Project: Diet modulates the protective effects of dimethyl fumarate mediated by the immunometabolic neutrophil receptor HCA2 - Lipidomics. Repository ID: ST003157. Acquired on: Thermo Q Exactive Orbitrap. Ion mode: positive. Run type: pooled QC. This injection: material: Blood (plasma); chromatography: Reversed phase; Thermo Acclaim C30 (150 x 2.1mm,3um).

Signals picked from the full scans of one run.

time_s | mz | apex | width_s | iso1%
638 | 1196.351 | 3.3e6 | 12 | 136
638 | 771.573 | 2.8e6 | 12 | 117
638 | 783.066 | 2.8e6 | 16 | -
638 | 2370.711 | 2.6e6 | 12 | 70
638 | 1966.425 | 1.6e6 | 12 | -
638 | 1952.924 | 1.4e6 | 12 | 63
638 | 1191.835 | 1.2e6 | 12 | -
638 | 2350.724 | 1.0e6 | 12 | -
638 | 2327.227 | 9.7e5 | 12 | -
638 | 1561.135 | 6.5e5 | 23 | -
642 | 1969.933 | 3.8e6 | 9 | -
642 | 1557.160 | 3.2e6 | 12 | 61
642 | 2329.739 | 3.1e6 | 12 | -
642 | 1937.447 | 2.8e6 | 9 | -
642 | 1230.346 | 1.7e6 | 16 | -
642 | 1968.931 | 1.4e6 | 12 | -
642 | 1978.425 | 1.3e6 | 12 | -
642 | 1964.922 | 1.2e6 | 12 | 118
642 | 1964.421 | 1.1e6 | 12 | 126
642 | 1949.951 | 1.1e6 | 13 | -
642 | 1989.920 | 9.5e5 | 12 | 143
645 | 783.636 | 3.9e6 | 13 | 51
645 | 1568.660 | 3.7e6 | 16 | 73
645 | 876.569 | 3.4e6 | 14 | -
645 | 1636.147 | 2.8e6 | 20 | 67
645 | 1581.163 | 2.3e6 | 19 | 128
645 | 1264.840 | 9.7e5 | 16 | -
645 | 1995.443 | 8.5e5 | 20 | -
649 | 1200.874 | 4.5e6 | 13 | 113
649 | 792.555 | 4.3e6 | 11 | 56
649 | 1593.663 | 3.8e6 | 20 | -
649 | 1997.454 | 3.5e6 | 20 | -
649 | 2401.750 | 2.4e6 | 20 | -
649 | 1660.153 | 2.3e6 | 23 | -
649 | 1187.362 | 2.1e6 | 14 | 139
649 | 2377.739 | 2.0e6 | 19 | -
649 | 1189.877 | 1.6e6 | 23 | -
649 | 1603.153 | 1.5e6 | 23 | -
652 | 1617.167 | 5.4e6 | 17 | -
652 | 1619.682 | 4.7e6 | 19 | 57
652 | 2427.260 | 4.7e6 | 10 | 162
652 | 2035.472 | 4.5e6 | 13 | 151
652 | 2416.256 | 3.3e6 | 10 | 81
652 | 1630.170 | 3.2e6 | 13 | 180
652 | 757.625 | 3.2e6 | 13 | 49
652 | 2417.772 | 3.0e6 | 10 | -
652 | 603.535 | 3.0e6 | 14 | -
652 | 821.588 | 3.0e6 | 16 | 105
652 | 2440.270 | 2.9e6 | 10 | 225
652 | 2056.451 | 2.4e6 | 13 | 101
652 | 1647.654 | 2.4e6 | 13 | 87
652 | 815.614 | 2.2e6 | 13 | -
652 | 2012.981 | 2.1e6 | 10 | 128
652 | 2069.465 | 1.9e6 | 16 | 120
652 | 2053.446 | 1.1e6 | 16 | -
652 | 2079.456 | 1.1e6 | 19 | -
652 | 1651.158 | 1.1e6 | 17 | -
652 | 797.085 | 1.1e6 | 17 | -
652 | 1649.152 | 1.0e6 | 35 | -
652 | 1280.862 | 8.4e5 | 13 | -
655 | 2451.770 | 5.6e6 | 13 | 208
655 | 2046.970 | 5.2e6 | 13 | 204
655 | 2081.965 | 5.0e6 | 13 | 55
655 | 1677.173 | 4.7e6 | 19 | 45
655 | 1677.676 | 3.3e6 | 13 | -
655 | 2431.781 | 2.9e6 | 13 | -
655 | 2069.963 | 2.3e6 | 13 | -
655 | 2080.966 | 1.7e6 | 13 | -
655 | 2443.268 | 1.5e6 | 19 | -
655 | 1635.165 | 1.2e6 | 29 | -
655 | 1276.857 | 1.2e6 | 13 | 87
655 | 2462.764 | 9.9e5 | 26 | -
655 | 2065.952 | 8.7e5 | 13 | -
655 | 1703.151 | 7.4e5 | 13 | -
659 | 1710.163 | 5.7e6 | 16 | 100
659 | 848.553 | 3.5e6 | 16 | 57
659 | 1271.375 | 3.2e6 | 16 | 143
659 | 833.081 | 2.8e6 | 16 | -
659 | 1661.149 | 2.1e6 | 20 | -
659 | 1668.185 | 1.8e6 | 13 | -
659 | 1666.165 | 1.6e6 | 16 | -
659 | 1685.661 | 1.6e6 | 13 | 211
659 | 1673.157 | 1.5e6 | 13 | 127
659 | 1671.657 | 1.3e6 | 13 | -
661 | 1225.882 | 5.5e6 | 19 | 144
661 | 858.600 | 2.8e6 | 16 | -
661 | 968.557 | 2.2e6 | 13 | -
661 | 1682.155 | 1.3e6 | 13 | -
661 | 1670.173 | 1.2e6 | 16 | -
661 | 1659.151 | 9.9e5 | 20 | -
665 | 1687.168 | 3.5e6 | 9 | -
665 | 796.617 | 2.6e6 | 29 | 43
665 | 1697.154 | 2.1e6 | 28 | 101
665 | 718.537 | 1.9e6 | 12 | -
665 | 1247.874 | 1.5e6 | 19 | -
668 | 1675.169 | 4.9e6 | 19 | 84
668 | 2405.269 | 4.8e6 | 19 | -
668 | 1998.976 | 3.1e6 | 16 | 265
668 | 2391.770 | 2.9e6 | 13 | 209
668 | 2033.966 | 2.6e6 | 15 | 99
